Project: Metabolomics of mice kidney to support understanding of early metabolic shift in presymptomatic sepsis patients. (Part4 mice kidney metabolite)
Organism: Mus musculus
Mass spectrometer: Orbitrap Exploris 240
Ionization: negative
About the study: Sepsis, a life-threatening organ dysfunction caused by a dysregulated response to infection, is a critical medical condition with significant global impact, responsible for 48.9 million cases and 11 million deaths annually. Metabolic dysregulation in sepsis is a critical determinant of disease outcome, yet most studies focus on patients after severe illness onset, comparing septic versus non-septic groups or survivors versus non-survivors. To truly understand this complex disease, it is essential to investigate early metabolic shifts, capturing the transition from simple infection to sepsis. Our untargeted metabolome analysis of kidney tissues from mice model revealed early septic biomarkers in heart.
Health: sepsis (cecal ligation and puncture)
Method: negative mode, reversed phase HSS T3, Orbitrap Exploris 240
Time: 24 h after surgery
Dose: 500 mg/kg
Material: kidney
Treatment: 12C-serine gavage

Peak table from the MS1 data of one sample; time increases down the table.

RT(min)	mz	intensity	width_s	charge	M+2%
5.26	269.921	1.6e5	3	-	-
5.26	409.974	1.4e5	3	-	-
5.26	272.994	1.2e5	3	-	-
5.26	362.904	1.2e5	3	-	-
5.26	242.984	1.2e5	3	-	-
5.26	195.811	1.1e5	5	-	-
5.26	411.971	1.1e5	3	-	-
5.26	136.863	1.0e5	26	-	-
5.26	282.979	9.9e4	3	-	-
5.26	232.955	9.9e4	3	-	-
5.26	233.944	9.8e4	3	-	-
5.26	258.978	9.2e4	3	-	-
5.26	248.950	9.0e4	3	-	-
5.26	399.906	8.5e4	3	-	-
5.26	270.979	8.4e4	3	-	-
5.26	364.900	8.0e4	3	-	-
5.26	387.906	7.8e4	3	-	-
5.26	326.927	7.6e4	3	-	-
5.26	262.965	7.2e4	3	-	-
5.26	210.038	6.9e4	3	-	-
5.26	284.978	6.5e4	3	-	-
5.26	372.932	6.3e4	3	-	-
5.26	278.026	6.1e4	3	-	-
5.26	308.971	6.1e4	3	-	-
5.26	294.943	5.9e4	3	-	-
5.26	168.047	5.4e4	3	-	-
5.26	327.896	5.4e4	3	-	-
5.26	289.922	5.3e4	3	-	-
5.26	316.915	5.2e4	3	-	-
5.26	374.157	5.1e4	4	-	-
5.26	290.930	5.1e4	3	-	-
5.26	336.956	4.9e4	3	-	-
5.27	281.114	1.8e5	3	-	-
5.27	199.805	6.3e4	6	-	-
5.28	205.840	2.6e5	8	-	-
5.28	207.837	2.5e5	8	-	-
5.28	221.843	1.5e5	18	-	-
5.28	197.808	1.3e5	6	-	-
5.28	255.822	1.3e5	7	-	-
5.28	257.819	1.0e5	18	-	-
5.28	163.847	9.6e4	18	-	-
5.28	209.834	7.7e4	17	-	-
5.28	129.867	6.9e4	18	-	-
5.28	133.907	5.9e4	6	-	-
5.28	228.846	5.5e4	6	-	-
5.28	119.908	5.2e4	18	-	-
5.29	227.894	3.3e5	18	-	-
5.29	137.899	3.0e5	19	-	-
5.29	207.931	2.5e5	19	-	-
5.29	211.918	1.8e5	18	-	-
5.29	197.902	1.7e5	18	-	-
5.29	307.856	1.1e5	26	-	-
5.29	511.793	7.4e4	16	1	-
5.29	199.899	6.6e4	15	-	-
5.29	338.859	6.4e4	18	-	-
5.29	248.904	5.7e4	14	-	-
5.29	465.787	5.6e4	19	1	-
5.29	293.885	5.5e4	5	-	-
5.29	187.873	5.4e4	18	-	-
5.29	213.915	5.3e4	14	-	-
5.29	223.902	5.2e4	18	-	-
5.30	344.183	2.6e5	3	-	-
5.30	375.968	9.2e4	3	-	-
5.30	161.046	8.2e4	4	-	-
5.30	377.966	7.0e4	3	-	-
5.30	331.178	5.9e4	3	-	-
5.32	357.961	3.6e5	3	-	-
5.32	321.985	2.3e5	3	-	-
5.32	359.958	2.2e5	3	-	-
5.32	136.910	1.6e5	16	-	-
5.32	332.014	1.3e5	3	-	-
5.32	323.982	8.7e4	3	-	-
5.32	531.222	8.3e4	2	-	-
5.32	144.067	7.7e4	3	-	-
5.33	340.005	4.0e5	3	-	-
5.33	102.949	2.7e5	8	-	-
5.33	342.002	2.4e5	3	-	-
5.33	534.177	1.7e5	3	1	-
5.33	352.030	1.4e5	3	-	-
5.33	315.065	8.8e4	3	-	-
5.33	341.012	8.4e4	3	-	-
5.33	400.231	7.8e4	3	-	-
5.33	314.057	5.8e4	3	-	-
5.34	382.993	1.2e5	3	-	-
5.34	346.162	7.7e4	3	-	-
5.34	351.056	6.8e4	3	-	-
5.35	209.057	3.8e5	3	1	-
5.35	397.061	3.1e5	3	-	-
5.35	233.012	2.9e5	3	-	-
5.35	407.933	2.0e5	3	-	-
5.35	295.094	1.8e5	3	-	-
5.35	427.991	1.4e5	3	-	-
5.35	409.930	1.2e5	3	-	-
5.35	417.962	1.2e5	3	-	-
5.35	290.118	9.1e4	3	-	-
5.35	323.050	8.6e4	3	-	-
5.35	277.083	8.5e4	3	-	-
5.35	357.214	5.7e4	3	-	-
5.35	372.964	5.5e4	3	-	-
5.35	387.189	5.3e4	4	-	-
5.36	309.109	2.9e5	3	-	-
5.36	292.130	2.3e5	3	-	-
5.36	131.035	1.6e5	3	-	-
5.36	202.072	1.2e5	3	-	-
5.36	468.294	7.6e4	3	-	-
5.36	552.155	7.3e4	3	-	-
5.37	419.178	7.6e4	3	-	-
5.37	387.225	5.9e4	3	-	-
5.37	288.145	5.6e4	3	-	-
5.37	277.120	4.9e4	3	-	-
5.38	533.172	3.4e5	3	-	-
5.38	312.095	3.3e5	3	-	-
5.38	455.155	2.8e5	3	1	29
5.38	380.082	2.7e5	3	-	-
5.38	276.981	2.0e5	3	-	-
5.38	287.010	1.6e5	3	-	-
5.38	482.174	1.4e5	3	-	-
5.38	302.066	1.3e5	3	-	-
5.38	392.951	1.3e5	3	-	-
5.38	312.958	1.2e5	3	-	-
5.38	411.012	1.0e5	3	-	-
5.38	266.090	8.7e4	3	-	-
5.38	314.955	8.5e4	3	-	-
5.38	182.897	5.6e4	15	-	-
5.38	134.047	5.4e4	4	-	-
5.39	236.060	2.2e5	3	-	-
5.39	390.954	1.9e5	3	-	-
5.39	400.983	1.3e5	3	-	-
5.39	301.131	8.3e4	3	-	-
5.39	278.978	6.7e4	3	-	-
5.39	138.907	6.0e4	16	-	-
5.39	459.930	5.9e4	3	-	-
5.41	292.167	3.2e5	3	-	-
5.41	180.900	1.7e5	18	-	-
5.41	134.988	7.4e4	20	-	-
5.42	397.061	1.7e5	3	-	-
5.42	181.037	8.0e4	3	-	-
5.43	304.908	3.1e5	3	-	-
5.43	270.929	1.8e5	3	-	-
5.43	157.872	1.3e5	9	-	-
5.43	308.902	8.8e4	3	-	-
5.43	364.919	8.8e4	3	-	-
5.43	310.987	7.8e4	3	-	-
5.43	226.989	7.7e4	3	-	-
5.43	326.963	7.6e4	3	-	-
5.43	296.958	6.3e4	3	-	-
5.43	374.948	6.1e4	3	-	-
5.43	435.927	5.3e4	3	-	-
5.43	284.995	5.2e4	3	-	-
5.44	314.937	3.4e5	3	-	-
5.44	233.963	3.1e5	3	-	-
5.44	269.940	2.9e5	3	-	-
5.44	306.905	2.7e5	3	-	-
5.44	268.932	2.7e5	3	-	-
5.44	316.934	2.2e5	3	-	-
5.44	243.991	2.1e5	3	-	-
5.44	271.937	2.0e5	3	-	-
5.44	324.966	1.9e5	3	-	-
5.44	280.957	1.9e5	3	-	-
5.44	155.874	1.9e5	19	-	-
5.44	183.848	1.7e5	18	-	-
5.44	278.046	1.6e5	3	-	-
5.44	306.041	1.5e5	3	-	-
5.44	187.861	1.4e5	18	-	-
5.44	389.984	1.3e5	3	-	-
5.44	185.845	1.2e5	18	-	-
5.44	235.959	1.0e5	3	-	-
5.44	275.010	9.4e4	3	-	-
5.44	414.005	9.1e4	3	-	-
5.44	321.985	9.0e4	3	-	-
5.44	378.029	9.0e4	3	-	-
5.44	238.858	8.7e4	18	-	-
5.44	189.858	8.5e4	18	-	-
5.44	391.981	8.3e4	3	-	-
5.44	400.013	8.2e4	3	-	-
5.44	212.054	7.0e4	3	-	-
5.44	260.994	6.9e4	3	-	-
5.44	389.922	6.5e4	3	-	-
5.44	240.855	6.5e4	18	-	-
5.44	328.943	6.1e4	3	-	-
5.44	292.946	6.0e4	3	-	-
5.44	265.851	5.8e4	18	-	-
5.44	250.965	5.5e4	3	-	-
5.44	416.002	5.5e4	3	-	-
5.44	245.000	5.5e4	3	-	-
5.44	280.042	5.4e4	3	-	-
5.44	410.041	5.1e4	3	-	-
5.45	233.097	2.3e5	3	-	-
5.45	357.961	1.8e5	3	-	-
5.45	164.836	1.6e5	19	-	-
5.45	389.187	1.3e5	3	-	-
5.45	359.958	1.2e5	3	-	-
5.45	288.018	5.4e4	3	-	-
5.45	296.100	5.1e4	3	-	-
5.46	336.157	1.0e5	3	-	-
5.46	167.928	8.5e4	18	-	-
5.46	274.141	7.9e4	3	-	-
5.46	257.914	6.6e4	18	-	-
5.46	193.877	6.4e4	17	-	-
5.46	388.173	5.3e4	3	-	-
5.47	219.845	2.4e5	18	-	-
5.47	229.874	2.1e5	18	-	-
5.47	279.099	1.8e5	3	1	-
5.47	403.974	9.5e4	3	-	-
5.47	231.871	8.4e4	18	-	-
5.47	161.850	8.1e4	17	-	-
5.47	172.830	7.7e4	20	-	-
5.47	219.863	7.5e4	17	-	-
5.47	549.305	7.0e4	3	-	-
5.47	405.971	5.9e4	3	-	-
5.47	201.889	5.5e4	7	-	-
5.47	303.913	5.2e4	3	-	-
5.48	221.947	3.0e5	19	-	-
5.48	336.859	1.6e5	19	-	-
5.48	170.833	1.4e5	20	-	-
5.48	168.836	8.6e4	26	-	-
5.48	326.830	7.5e4	14	-	-
5.48	238.875	7.4e4	7	-	-
5.48	248.887	6.0e4	18	-	-
5.48	148.879	5.9e4	18	-	-
5.48	91.912	5.1e4	8	-	-
5.50	499.705	8.3e4	3	-	-
5.50	371.070	7.4e4	2	-	-
5.51	272.125	3.6e5	3	-	-
5.51	307.016	3.2e5	4	-	-
5.51	286.177	2.2e5	3	-	-
5.51	416.129	1.6e5	3	-	-
5.51	363.050	1.5e5	3	-	-
5.51	296.987	1.5e5	3	-	-
5.51	338.113	1.4e5	3	-	-
5.51	302.136	1.1e5	3	-	-
5.51	385.032	1.1e5	3	-	-
5.51	309.013	1.0e5	3	-	-
5.51	315.049	9.7e4	3	-	-
5.51	308.125	9.0e4	3	-	-
5.51	638.916	6.3e4	3	-	-
5.51	332.964	6.0e4	3	-	-
5.51	330.022	5.9e4	3	-	-
5.51	431.037	5.8e4	3	-	-
5.51	386.118	5.7e4	3	-	-
5.52	161.046	3.8e5	3	-	-
5.52	558.161	3.6e5	3	-	-
5.52	188.093	3.6e5	3	-	-
5.52	400.179	3.4e5	3	-	-
5.52	273.055	3.4e5	3	-	-
5.52	359.055	2.8e5	3	-	-
5.52	512.156	2.2e5	3	-	-
5.52	255.044	2.1e5	3	-	-
5.52	244.083	2.1e5	3	-	-
5.52	442.173	2.1e5	3	1	-
5.52	352.100	1.9e5	3	-	-
5.52	118.993	1.7e5	164	-	-
5.52	154.089	1.7e5	3	-	-
5.52	447.176	1.7e5	3	-	-
5.52	326.060	1.6e5	3	-	-
5.52	414.133	1.4e5	3	-	-
5.52	394.162	1.3e5	3	-	-
5.52	263.026	1.2e5	3	-	-
5.52	436.135	1.2e5	3	-	-
5.52	488.178	1.2e5	3	-	-
5.52	318.167	1.2e5	3	-	-
5.52	360.177	1.2e5	3	-	-
5.52	321.001	1.1e5	3	-	-
5.52	386.039	1.0e5	4	-	-
5.52	288.157	1.0e5	5	-	-
5.52	307.986	9.6e4	3	-	-
5.52	480.145	8.7e4	3	-	-
5.52	298.984	8.7e4	3	-	-
5.52	429.978	8.1e4	3	-	-
5.52	463.982	7.9e4	3	-	-
5.52	331.030	7.0e4	4	-	-
5.52	457.146	6.7e4	3	-	-
5.52	334.960	6.4e4	3	-	-
5.52	548.132	6.2e4	3	-	-
5.52	301.989	5.2e4	3	-	-
5.52	141.936	5.2e4	8	-	-
5.53	297.995	4.0e5	3	1	61
5.53	435.147	3.5e5	3	-	-
5.53	640.253	2.6e5	3	-	-
5.53	304.079	2.3e5	3	1	-
5.53	489.167	2.2e5	3	-	-
5.53	316.188	2.1e5	5	1	-
5.53	375.977	2.0e5	3	-	-
5.53	513.163	1.8e5	3	-	-
5.53	171.116	1.8e5	3	-	-
5.53	414.212	1.7e5	3	-	-
5.53	230.103	1.7e5	3	-	-
5.53	297.122	1.4e5	3	-	-
5.53	113.989	1.2e5	7	-	-
5.53	302.080	9.5e4	3	-	-
5.53	503.101	8.8e4	3	-	-
5.53	305.989	8.5e4	3	-	-
5.53	85.030	7.9e4	3	-	-
5.53	415.215	7.9e4	3	-	-
5.53	240.109	7.8e4	3	-	-
5.53	405.073	7.5e4	3	-	-
5.53	262.018	6.5e4	3	-	-
5.53	591.107	6.0e4	3	-	-
5.53	399.083	5.8e4	3	-	-
5.53	309.984	5.7e4	3	-	-
5.53	433.133	4.9e4	3	-	-
5.54	386.005	2.2e5	3	-	-
5.54	261.007	2.1e5	4	-	-
5.54	357.226	2.0e5	3	-	-
5.54	375.138	1.0e5	3	-	-
5.54	261.146	1.0e5	3	-	-
5.54	376.011	9.0e4	4	-	-
5.54	316.038	8.5e4	3	-	-
5.54	310.118	8.1e4	3	-	-
5.54	316.151	8.1e4	5	-	-
5.54	365.948	7.3e4	3	-	-
5.54	388.173	7.2e4	3	-	-
5.54	388.134	6.6e4	3	-	-
5.54	377.973	6.3e4	3	-	-
5.54	325.014	5.4e4	3	-	-
5.54	335.043	4.9e4	3	-	-
5.55	320.173	3.5e5	3	1	-
5.55	550.111	2.0e5	2	-	-
5.55	392.128	1.6e5	2	-	-
5.55	426.089	1.5e5	2	-	-
5.55	435.111	1.4e5	2	-	-
5.55	504.105	1.3e5	4	-	-
5.55	453.170	1.2e5	3	-	-
5.55	505.079	1.1e5	2	-	-
5.55	274.141	1.1e5	4	-	-
5.55	434.122	9.6e4	2	-	-
5.55	427.095	9.3e4	3	-	-
5.55	233.013	8.8e4	3	-	-
5.55	207.087	5.8e4	3	-	-
5.56	371.266	2.0e5	3	-	-
5.56	555.192	1.8e5	2	-	-
5.56	324.133	1.3e5	3	-	-
5.56	354.999	8.4e4	4	-	-
5.56	175.942	7.3e4	9	-	-
5.56	280.041	6.5e4	3	-	-
5.56	326.130	5.4e4	4	-	-
5.56	306.999	5.2e4	4	-	-
5.57	351.005	4.0e5	3	1	-
5.57	467.933	3.8e5	4	1	-
5.57	147.045	3.4e5	3	-	-
5.57	615.152	3.1e5	2	-	-
5.57	542.061	2.9e5	4	1	-
5.57	583.118	2.6e5	3	1	-
5.57	373.209	2.4e5	3	-	-
5.57	497.063	2.2e5	3	-	-
5.57	426.072	2.1e5	3	-	-
5.57	459.171	2.1e5	3	-	-
5.57	661.134	2.0e5	3	-	-
5.57	232.931	2.0e5	8	1	-
5.57	188.941	1.9e5	7	1	-
5.57	496.055	1.8e5	4	-	-
5.57	408.175	1.7e5	3	-	-
5.57	345.178	1.7e5	3	-	-
5.57	318.010	1.6e5	3	-	-
5.57	431.076	1.6e5	3	-	-
5.57	587.006	1.5e5	3	-	-
5.57	383.151	1.4e5	3	-	-
5.57	254.976	1.4e5	4	-	-
5.57	421.043	1.3e5	3	-	-
5.57	420.035	1.1e5	3	-	-
5.57	318.167	1.1e5	3	-	-
5.57	299.936	1.1e5	3	-	-
5.57	374.049	9.8e4	3	-	-
5.57	253.968	9.8e4	3	-	-
5.57	157.931	9.8e4	5	-	-
5.57	421.927	9.6e4	3	-	-
5.57	377.989	9.2e4	4	-	-
5.57	297.939	8.9e4	3	-	-
5.57	117.056	8.8e4	3	-	-
5.57	399.114	8.6e4	3	-	-
5.57	229.937	8.6e4	7	-	-
5.57	213.124	8.6e4	9	-	-
5.57	367.961	8.4e4	4	-	-
5.57	472.077	8.2e4	3	-	-
5.57	294.030	8.2e4	3	-	-
5.57	143.952	8.0e4	8	-	-
5.57	441.046	7.8e4	3	-	-
5.57	322.979	7.6e4	3	-	-
5.57	315.168	7.5e4	3	-	-
5.57	440.045	7.3e4	2	-	-
5.57	301.933	7.0e4	3	-	-
5.57	395.170	6.5e4	5	-	-
5.57	293.939	6.5e4	3	-	-
5.57	532.032	6.4e4	3	-	-
5.57	189.940	6.0e4	6	-	-
5.57	308.007	6.0e4	4	-	-
5.57	387.224	5.9e4	3	-	-
5.57	316.963	5.8e4	3	-	-
5.57	186.934	5.7e4	7	-	-
5.57	191.020	5.6e4	7	-	-
5.57	205.035	5.4e4	3	-	-
5.58	210.026	3.9e5	3	-	-
5.58	543.105	3.1e5	3	-	-
5.58	342.104	2.3e5	3	-	-
5.58	244.130	1.9e5	3	-	-
5.58	312.951	1.3e5	3	-	-
5.58	450.073	1.3e5	3	-	-
5.58	302.172	1.2e5	3	-	-
5.58	533.076	1.2e5	3	-	-
5.58	347.096	7.6e4	2	-	-
